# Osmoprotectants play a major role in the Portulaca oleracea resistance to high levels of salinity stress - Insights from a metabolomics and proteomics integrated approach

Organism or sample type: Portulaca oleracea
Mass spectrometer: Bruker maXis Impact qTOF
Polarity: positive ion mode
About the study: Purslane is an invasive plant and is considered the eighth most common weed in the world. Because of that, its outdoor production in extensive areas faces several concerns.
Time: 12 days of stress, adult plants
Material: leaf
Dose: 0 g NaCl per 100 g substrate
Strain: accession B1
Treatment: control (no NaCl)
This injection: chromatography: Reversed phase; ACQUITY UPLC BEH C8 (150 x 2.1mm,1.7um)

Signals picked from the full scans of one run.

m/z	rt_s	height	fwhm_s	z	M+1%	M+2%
193.1	47	1.9e3	3	-	-	-
671.8	47	1.7e3	1	-	-	-
446.0	47	1.7e3	3	-	-	-
413.9	47	1.6e3	6	-	-	-
106.1	47	1.6e3	6	-	-	-
177.0	47	1.5e3	5	-	-	-
765.9	47	1.4e3	3	-	-	-
554.4	47	2.2e3	3	-	-	-
115.0	47	2.1e3	3	-	-	-
140.1	47	1.7e3	4	-	-	-
231.9	47	1.4e3	3	-	-	-
273.0	48	2.2e3	4	-	-	-
158.0	48	2.0e3	5	-	-	-
142.0	48	2.4e3	4	-	-	-
117.1	48	2.3e3	5	-	-	-
160.0	49	2.1e3	2	-	-	-
388.9	50	1.8e3	2	-	-	-
406.8	50	2.5e3	1	-	-	-
426.8	50	2.3e3	2	-	-	-
510.8	50	2.2e3	2	-	-	-
474.8	50	2.0e3	1	-	-	-
460.8	51	3.0e3	2	-	-	-
358.8	51	2.2e3	1	-	-	-
444.8	51	2.2e3	1	-	-	-
276.9	51	2.1e3	2	-	-	-
572.7	51	1.5e3	2	-	-	-
203.0	53	1.6e3	2	-	-	-
221.0	54	1.5e3	3	-	-	-
286.1	54	2.7e3	3	-	-	-
192.1	54	2.0e3	1	-	-	-
295.0	54	2.0e3	1	-	-	-
149.0	54	2.6e3	4	-	-	-
301.0	55	2.3e3	1	-	-	-
399.0	55	2.3e3	2	-	-	-
373.0	55	1.8e3	1	-	-	-
232.0	55	2.0e3	1	-	-	-
116.0	56	3.0e3	3	-	-	-
414.9	56	2.1e3	2	-	-	-
119.1	57	1.5e3	9	-	-	-
223.1	58	2.0e3	2	-	-	-
253.1	58	2.1e3	3	-	-	-
641.8	58	1.6e3	2	-	-	-
120.1	58	2.1e3	2	-	-	-
225.0	59	2.3e3	4	-	-	-
203.0	59	2.1e3	2	-	-	-
429.9	59	2.2e3	3	-	-	-
228.1	60	2.9e3	2	-	-	-
220.0	60	2.7e3	5	-	-	-
217.1	60	2.6e3	5	-	-	-
149.1	60	2.0e3	3	-	-	-
159.1	60	1.8e3	2	-	-	-
306.0	60	2.5e3	5	-	-	-
458.0	60	1.5e3	2	-	-	-
99.0	61	3.1e3	5	-	-	-
289.1	61	3.1e3	3	-	-	-
115.0	61	2.2e3	4	-	-	-
324.0	61	1.9e3	3	-	-	-
175.0	61	1.8e3	5	-	-	-
233.1	62	1.9e3	2	-	-	-
219.0	62	1.5e3	5	-	-	-
210.1	62	2.4e3	5	-	-	-
262.0	65	1.8e3	6	-	-	-
374.2	66	1.6e3	3	-	-	-
360.1	66	1.5e3	5	-	-	-
152.1	66	1.8e3	1	-	-	-
240.1	66	1.5e3	2	-	-	-
560.2	67	1.5e3	2	-	-	-
225.1	67	1.4e3	2	-	-	-
350.0	68	2.0e3	4	-	-	-
471.1	68	2.3e3	5	-	-	-
263.0	70	2.2e3	5	-	-	-
143.0	70	2.1e3	10	-	-	-
405.0	70	2.8e3	2	-	-	-
129.0	70	2.5e3	9	-	-	-
272.1	70	1.8e3	2	-	-	-
307.1	71	1.7e3	5	-	-	-
285.1	71	2.1e3	2	-	-	-
225.1	71	1.8e3	8	-	-	-
343.1	72	2.5e3	3	-	-	-
97.0	72	2.3e3	2	-	-	-
276.0	72	1.3e3	2	-	-	-
315.1	72	3.1e3	3	-	-	-
193.0	72	2.7e3	8	-	-	-
259.1	72	2.3e3	3	-	-	-
332.2	72	2.1e3	3	-	-	-
187.1	72	1.4e3	2	-	-	-
396.0	72	3.0e3	13	-	-	-
289.1	72	3.0e3	4	-	-	-
85.0	72	2.2e3	2	-	-	-
738.2	72	1.9e3	2	-	-	-
205.1	72	1.2e3	2	-	-	-
175.0	73	2.3e3	7	-	-	-
180.1	73	2.2e3	3	-	-	-
441.1	73	2.0e3	2	-	-	-
198.1	73	1.7e3	2	-	-	-
381.1	73	2.0e3	11	-	-	-
263.0	76	1.9e3	4	-	-	-
210.1	76	1.7e3	6	-	-	-
142.0	78	1.8e3	10	-	-	-
127.0	80	1.8e3	5	-	-	-
289.1	81	1.7e3	3	-	-	-
307.0	85	1.3e3	3	-	-	-
291.0	86	2.1e3	4	-	-	-
206.0	86	1.9e3	5	-	-	-
293.0	86	2.0e3	5	-	-	-
117.0	87	3.0e3	6	-	-	-
119.1	87	1.4e3	8	-	-	-
175.1	88	1.2e3	3	-	-	-
210.1	88	2.8e3	5	-	-	-
340.1	89	2.5e3	11	-	-	-
193.0	89	2.2e3	5	-	-	-
215.0	90	2.5e3	5	-	-	-
129.0	90	2.2e3	6	-	-	-
336.0	90	1.8e3	2	-	-	-
175.0	90	3.1e3	6	-	-	-
225.1	92	1.4e3	3	-	-	-
265.1	96	2.6e3	7	-	-	-
119.1	96	1.6e3	12	-	-	-
300.1	96	1.7e3	6	-	-	-
142.0	97	1.4e3	13	-	-	-
305.1	97	2.3e3	7	-	-	-
219.1	97	1.4e3	3	-	-	-
527.2	102	2.8e3	5	-	-	-
558.1	102	1.4e3	2	-	-	-
145.0	103	1.2e3	3	-	-	-
662.2	104	2.7e3	5	-	-	-
163.1	104	1.8e3	5	-	-	-
225.1	105	1.9e3	4	-	-	-
113.1	105	1.8e3	3	-	-	-
150.1	107	1.7e3	5	-	-	-
203.0	109	1.4e3	3	-	-	-
142.0	111	1.7e3	8	-	-	-
119.1	114	1.4e3	4	-	-	-
622.2	117	2.9e3	9	-	-	-
142.0	123	1.9e3	20	-	-	-
119.1	124	1.7e3	8	-	-	-
119.1	129	1.7e3	6	-	-	-
291.1	130	1.7e3	7	-	-	-
225.1	130	1.5e3	5	-	-	-
177.0	139	1.5e3	3	-	-	-
119.1	140	1.7e3	8	-	-	-
203.0	143	1.3e3	4	-	-	-
225.1	145	1.3e3	10	-	-	-
119.1	147	1.5e3	7	-	-	-
285.3	147	1.1e3	2	-	-	-
403.1	151	1.3e3	2	-	-	-
292.0	151	2.2e3	12	-	-	-
231.0	151	2.9e3	12	-	-	-
536.0	151	1.6e3	6	-	-	-
630.0	153	2.2e3	8	-	-	-
647.0	153	2.1e3	9	-	-	-
631.0	153	2.1e3	9	-	-	-
87.0	153	1.3e3	3	-	-	-
404.0	153	1.8e3	6	-	-	-
115.0	153	1.5e3	4	-	-	-
385.1	154	2.7e3	6	-	-	-
148.0	154	2.4e3	7	-	-	-
119.1	155	1.6e3	8	-	-	-
441.0	155	2.4e3	9	-	-	-
216.0	155	1.5e3	10	-	-	-
403.1	155	1.4e3	3	-	-	-
615.0	156	2.1e3	11	-	-	-
119.1	162	1.4e3	5	-	-	-
431.0	164	1.5e3	6	-	-	-
169.0	165	2.3e3	6	-	-	-
243.0	167	1.8e3	10	-	-	-
137.1	168	1.3e3	3	-	-	-
321.1	169	1.9e3	5	-	-	-
119.1	170	1.5e3	6	-	-	-
119.1	175	1.3e3	3	-	-	-
215.0	175	1.3e3	4	-	-	-
285.3	187	1.4e3	2	-	-	-
142.0	187	1.7e3	3	-	-	-
180.1	188	2.5e3	8	-	-	-
119.1	195	1.7e3	12	-	-	-
203.0	198	1.4e3	2	-	-	-
203.0	202	1.4e3	3	-	-	-
225.1	203	1.3e3	3	-	-	-
180.1	208	1.3e3	2	-	-	-
225.1	212	1.4e3	2	-	-	-
142.0	214	1.7e3	8	-	-	-
203.0	214	1.3e3	2	-	-	-
119.1	216	2.1e3	3	-	-	-
86.1	216	2.5e3	7	-	-	-
138.1	216	2.0e3	7	-	-	-
132.1	216	1.3e3	3	-	-	-
177.0	218	1.3e3	2	-	-	-
119.1	219	1.6e3	6	-	-	-
142.0	220	1.5e3	4	-	-	-
225.1	221	1.4e3	5	-	-	-
203.0	222	1.3e3	4	-	-	-
622.2	223	1.4e3	6	-	-	-
225.1	229	1.4e3	5	-	-	-
142.0	231	1.6e3	1	-	-	-
119.1	232	2.0e3	13	-	-	-
165.1	238	1.3e3	4	-	-	-
261.1	239	1.4e3	2	-	-	-
119.1	247	1.6e3	11	-	-	-
203.0	249	1.3e3	2	-	-	-
285.3	249	1.5e3	8	-	-	-
142.0	250	1.4e3	9	-	-	-
149.0	259	2.2e3	215	-	-	-
142.0	260	1.4e3	2	-	-	-
152.1	260	1.5e3	4	-	-	-
225.1	261	1.5e3	3	-	-	-
203.0	261	1.5e3	2	-	-	-
119.1	262	1.8e3	2	-	-	-
142.0	265	1.2e3	4	-	-	-
119.1	266	1.6e3	14	-	-	-
142.0	268	1.4e3	4	-	-	-
285.3	273	1.4e3	4	-	-	-
142.0	276	1.2e3	6	-	-	-
203.0	279	1.3e3	6	-	-	-
119.1	282	1.2e3	2	-	-	-
102.1	285	1.1e3	4	-	-	-
119.1	288	1.7e3	2	-	-	-
123.1	293	2.6e3	3	-	-	-
428.0	293	1.5e3	2	-	-	-
102.1	294	2.2e3	3	-	-	-
455.2	294	1.3e3	2	-	-	-
103.1	296	2.6e3	85	-	-	-
102.1	296	2.9e3	3	-	-	-
119.1	296	1.4e3	8	-	-	-
203.0	297	1.2e3	3	-	-	-
102.1	299	1.7e3	5	-	-	-
149.0	303	1.9e3	41	-	-	-
532.2	306	3.2e3	6	-	-	-
103.1	306	2.5e3	56	-	-	-
537.1	306	2.1e3	5	-	-	-
301.1	308	1.8e3	3	-	-	-
119.1	309	1.3e3	3	-	-	-
782.3	310	2.5e3	3	-	-	-
650.2	315	2.8e3	3	-	-	-
119.1	316	1.5e3	4	-	-	-
195.1	317	1.9e3	21	-	-	-
225.1	320	2.0e3	27	-	-	-
136.1	320	1.5e3	3	-	-	-
669.2	323	1.6e3	3	-	-	-
102.1	325	1.3e3	4	-	-	-
252.2	328	1.4e3	4	-	-	-
782.3	328	1.7e3	3	-	-	-
664.2	328	1.6e3	2	-	-	-
88.1	331	1.7e3	3	-	-	-
119.1	335	1.6e3	5	-	-	-
348.1	338	1.5e3	1	-	-	-
271.1	338	1.6e3	3	-	-	-
119.1	339	1.6e3	4	-	-	-
119.1	345	1.4e3	14	-	-	-
195.1	345	1.9e3	5	-	-	-
252.2	346	1.7e3	12	-	-	-
801.2	346	1.5e3	2	-	-	-
163.1	346	1.8e3	4	-	-	-
303.1	347	1.7e3	4	-	-	-
229.1	347	1.5e3	2	-	-	-
145.0	347	1.9e3	4	-	-	-
102.1	352	1.6e3	9	-	-	-
195.1	353	2.1e3	5	-	-	-
285.3	353	1.3e3	3	-	-	-
225.1	355	1.9e3	28	-	-	-
166.1	356	3.0e3	5	-	-	-
102.1	357	1.6e3	7	-	-	-
222.1	358	1.9e3	12	-	-	-
151.1	358	1.9e3	4	-	-	-
163.0	358	3.1e3	4	-	-	-
287.1	359	2.5e3	3	-	-	-
182.1	359	1.6e3	2	-	-	-
87.0	362	1.7e3	3	-	-	-
458.2	365	2.7e3	4	-	-	-
136.1	366	1.5e3	2	-	-	-
87.0	366	1.3e3	2	-	-	-
208.1	367	2.2e3	10	-	-	-
105.0	367	1.7e3	2	-	-	-
436.1	369	3.0e3	4	-	-	-
458.2	371	2.6e3	3	-	-	-
326.2	372	2.5e3	3	-	-	-
103.1	372	2.1e3	21	-	-	-
102.1	372	1.6e3	14	-	-	-
119.1	372	1.4e3	12	-	-	-
87.0	376	1.7e3	4	-	-	-
225.1	377	1.4e3	4	-	-	-
149.0	378	2.5e3	81	-	-	-
105.0	378	1.4e3	2	-	-	-
496.2	378	1.4e3	2	-	-	-
527.1	379	1.6e3	2	-	-	-
181.0	380	1.3e3	2	-	-	-
285.3	382	1.3e3	2	-	-	-
220.1	383	3.1e3	3	-	-	-
501.2	383	1.8e3	2	-	-	-
385.1	384	1.7e3	2	-	-	-
315.1	384	1.3e3	2	-	-	-
317.1	384	1.3e3	2	-	-	-
171.1	386	3.0e3	3	-	-	-
301.1	386	1.9e3	4	-	-	-
660.1	386	1.6e3	2	-	-	-
676.1	386	1.7e3	2	-	-	-
644.2	387	2.8e3	3	-	-	-
654.2	387	2.2e3	3	-	-	-
87.0	387	1.6e3	7	-	-	-
377.1	389	2.1e3	2	-	-	-
225.1	389	1.7e3	12	-	-	-
337.1	390	2.2e3	3	-	-	-
330.2	391	2.3e3	3	-	-	-
687.2	392	2.2e3	5	-	-	-
652.2	392	2.0e3	4	-	-	-
187.0	392	1.9e3	4	-	-	-
91.1	393	2.2e3	3	-	-	-
119.1	393	2.0e3	6	-	-	-
366.1	393	1.7e3	3	-	-	-
299.1	393	3.0e3	4	-	-	-
172.1	393	1.7e3	2	-	-	-
966.4	393	1.7e3	3	-	-	-
502.1	393	1.6e3	2	-	-	-
203.1	393	2.0e3	4	-	-	-
282.1	394	1.9e3	3	-	-	-
1003.3	394	2.5e3	5	-	-	-
195.1	394	1.3e3	3	-	-	-
195.1	395	1.3e3	3	-	-	-
370.0	396	2.6e3	8	-	-	-
225.1	396	1.9e3	44	-	-	-
656.2	396	1.6e3	2	-	-	-
252.2	397	2.8e3	8	-	-	-
147.0	397	1.8e3	4	-	-	-
390.1	398	2.2e3	4	-	-	-
206.0	398	2.6e3	3	-	-	-
373.1	399	1.9e3	3	-	-	-
395.1	399	1.8e3	4	-	-	-
285.3	401	1.2e3	3	-	-	-
193.0	403	1.8e3	2	-	-	-
87.0	403	1.9e3	11	-	-	-
801.3	404	1.6e3	1	-	-	-
343.1	405	1.5e3	2	-	-	-
375.1	409	3.1e3	4	-	-	-
474.2	409	2.6e3	3	-	-	-
119.1	409	1.5e3	2	-	-	-
433.1	409	3.1e3	4	-	-	-
221.1	409	1.5e3	2	-	-	-
345.1	410	3.0e3	3	-	-	-
428.2	410	1.5e3	2	-	-	-
320.1	410	3.0e3	4	-	-	-
354.1	410	1.9e3	3	-	-	-
352.1	410	1.8e3	4	-	-	-
181.0	412	3.1e3	3	-	-	-
360.1	412	2.7e3	3	-	-	-
87.0	412	1.6e3	6	-	-	-
365.1	412	1.5e3	3	-	-	-
321.1	414	1.6e3	3	-	-	-
339.2	414	2.3e3	5	-	-	-
163.0	417	2.9e3	5	-	-	-
339.1	420	2.6e3	4	-	-	-
428.2	420	2.0e3	2	-	-	-
145.0	420	1.7e3	2	-	-	-
265.1	420	1.6e3	2	-	-	-
163.1	420	1.1e3	2	-	-	-
346.1	421	2.5e3	3	-	-	-
433.1	421	2.4e3	3	-	-	-
375.1	421	2.4e3	3	-	-	-
345.1	421	2.5e3	5	-	-	-
177.1	421	1.8e3	3	-	-	-
147.0	422	2.6e3	5	-	-	-
181.0	422	2.6e3	3	-	-	-
241.1	422	1.7e3	2	-	-	-
105.0	423	1.9e3	6	-	-	-
87.0	423	1.4e3	8	-	-	-
368.1	423	1.8e3	3	-	-	-
324.1	424	2.8e3	3	-	-	-
241.1	425	2.4e3	3	-	-	-
119.1	426	1.5e3	7	-	-	-
105.0	429	1.4e3	4	-	-	-
195.1	430	2.3e3	4	-	-	-
491.2	430	2.3e3	5	-	-	-
223.1	430	1.7e3	3	-	-	-
177.1	432	2.4e3	4	-	-	-
379.1	434	2.9e3	8	-	-	-
374.1	435	2.7e3	7	-	-	-
195.1	438	1.4e3	4	-	-	-
225.1	439	2.0e3	4	-	-	-
420.1	441	3.1e3	3	-	-	-
177.1	441	1.8e3	3	-	-	-
243.1	442	1.7e3	3	-	-	-
304.1	442	1.7e3	3	-	-	-
105.0	442	1.1e3	2	-	-	-
463.2	442	1.5e3	3	-	-	-
365.1	443	1.6e3	3	-	-	-
181.0	443	3.0e3	4	-	-	-
193.1	444	2.1e3	4	-	-	-
425.2	444	1.4e3	3	-	-	-
403.2	444	1.6e3	3	-	-	-
439.2	445	2.3e3	4	-	-	-
355.1	446	2.3e3	3	-	-	-
225.1	447	1.8e3	6	-	-	-
119.1	447	1.6e3	2	-	-	-
130.2	447	1.3e3	4	-	-	-
327.2	448	2.5e3	3	-	-	-
344.2	449	1.6e3	3	-	-	-
411.2	449	2.2e3	3	-	-	-
406.2	450	2.5e3	2	-	-	-
119.1	452	1.6e3	12	-	-	-
175.1	452	1.6e3	3	-	-	-
87.0	452	2.3e3	31	-	-	-
721.2	453	2.4e3	3	-	-	-
